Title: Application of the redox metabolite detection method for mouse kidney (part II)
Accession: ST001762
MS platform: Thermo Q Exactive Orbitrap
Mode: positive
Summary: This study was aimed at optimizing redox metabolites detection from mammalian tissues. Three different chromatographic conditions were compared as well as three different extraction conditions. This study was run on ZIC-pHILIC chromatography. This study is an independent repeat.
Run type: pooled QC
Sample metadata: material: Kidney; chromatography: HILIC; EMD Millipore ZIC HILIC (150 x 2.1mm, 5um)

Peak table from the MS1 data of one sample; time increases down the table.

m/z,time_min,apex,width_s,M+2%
608.751,20.26,7.4e4,15,-
684.664,20.29,7.1e4,12,-
522.708,20.29,7.0e4,16,-
882.577,20.29,6.3e4,16,-
462.768,20.31,1.0e5,46,-
682.664,20.31,9.8e4,18,-
784.620,20.31,6.5e4,15,-
400.768,20.34,1.3e5,48,-
782.621,20.34,1.0e5,22,-
562.725,20.34,9.9e4,43,-
522.771,20.34,9.9e4,46,-
720.620,20.34,6.7e4,13,-
579.704,20.34,6.7e4,40,-
560.727,20.36,2.1e5,45,-
498.726,20.36,1.9e5,45,-
598.682,20.36,1.4e5,42,-
622.727,20.39,2.5e5,46,-
436.726,20.39,2.4e5,45,-
698.638,20.39,1.3e5,34,66
574.638,20.39,1.2e5,39,-
538.682,20.39,9.0e4,42,-
630.681,20.39,6.4e4,33,-
898.552,20.44,9.9e4,30,-
707.624,20.44,7.6e4,27,-
730.638,20.44,7.1e4,33,-
657.646,20.44,6.6e4,30,-
580.701,20.44,6.4e4,33,-
800.594,20.46,1.1e5,37,-
762.639,20.46,1.0e5,37,-
629.682,20.46,6.3e4,39,-
96.928,20.49,4.4e5,36,-
660.683,20.49,2.2e5,42,-
578.699,20.49,1.5e5,34,-
624.726,20.49,1.4e5,43,-
418.756,20.49,1.0e5,40,-
736.595,20.49,8.5e4,39,-
669.669,20.49,7.8e4,30,-
577.700,20.49,7.6e4,28,-
316.785,20.51,5.1e5,36,-
798.595,20.51,1.5e5,37,-
760.639,20.51,1.4e5,40,-
714.613,20.51,1.2e5,30,-
738.656,20.51,1.0e5,28,-
679.659,20.51,9.1e4,36,-
876.571,20.51,7.9e4,25,-
587.691,20.51,7.6e4,31,-
618.691,20.51,7.0e4,28,-
140.917,20.51,6.8e4,37,-
668.669,20.51,6.5e4,30,-
619.691,20.51,6.4e4,28,-
416.742,20.54,2.1e5,36,-
232.842,20.59,9.1e5,37,-
276.831,20.59,8.5e5,36,-
376.788,20.59,8.2e5,37,-
138.919,20.59,3.5e5,39,-
378.786,20.59,3.0e5,37,-
278.829,20.59,2.8e5,33,-
234.840,20.59,2.8e5,37,-
478.742,20.59,1.8e5,34,-
538.745,20.59,1.6e5,33,-
778.613,20.59,1.2e5,27,-
616.654,20.59,1.0e5,31,-
637.669,20.59,9.7e4,24,-
590.611,20.59,8.8e4,30,-
554.655,20.59,7.9e4,28,-
900.549,20.59,7.1e4,31,-
642.698,20.59,6.6e4,31,-
627.677,20.59,6.3e4,19,-
414.744,20.61,5.1e5,34,-
476.744,20.61,4.8e5,34,-
638.701,20.61,4.4e5,33,-
338.832,20.61,3.6e5,37,-
676.657,20.61,3.1e5,30,67
576.701,20.61,2.9e5,31,-
438.788,20.61,2.5e5,37,-
640.699,20.61,2.3e5,28,-
372.752,20.61,1.9e5,33,-
180.871,20.61,1.8e5,37,-
614.656,20.61,1.6e5,30,-
814.570,20.61,1.2e5,25,-
716.611,20.61,9.7e4,25,-
816.569,20.61,9.1e4,25,-
636.639,20.61,9.0e4,39,-
752.569,20.61,7.8e4,27,-
780.614,20.61,7.6e4,33,-
715.612,20.61,7.4e4,15,-
769.625,20.61,7.1e4,22,-
727.634,20.61,6.7e4,18,-
696.633,20.61,6.2e4,19,-
370.754,20.64,4.4e5,34,-
776.613,20.64,1.6e5,28,-
552.657,20.64,1.3e5,27,-
440.786,20.64,9.1e4,36,-
738.624,20.64,7.0e4,24,-
596.677,20.64,6.9e4,19,-
654.611,20.64,6.8e4,28,-
687.647,20.64,6.6e4,27,-
546.699,20.64,6.4e4,24,-
757.602,20.64,6.4e4,25,-
452.699,20.66,1.7e5,34,-
454.698,20.66,8.7e4,31,-
646.656,20.66,7.7e4,25,-
514.700,20.69,2.5e5,27,-
536.684,20.69,1.5e5,42,-
652.612,20.69,8.8e4,30,-
318.783,20.69,8.4e4,34,-
588.691,20.69,7.7e4,33,-
540.743,20.69,7.3e4,36,-
645.656,20.69,6.5e4,19,-
500.702,20.69,6.4e4,31,-
516.698,20.71,1.4e5,33,-
177.879,20.71,1.2e5,37,-
638.669,20.71,9.3e4,30,-
688.647,20.71,8.2e4,27,-
680.657,20.71,7.8e4,36,-
662.682,20.74,1.1e5,42,-
470.701,20.86,6.5e4,36,-
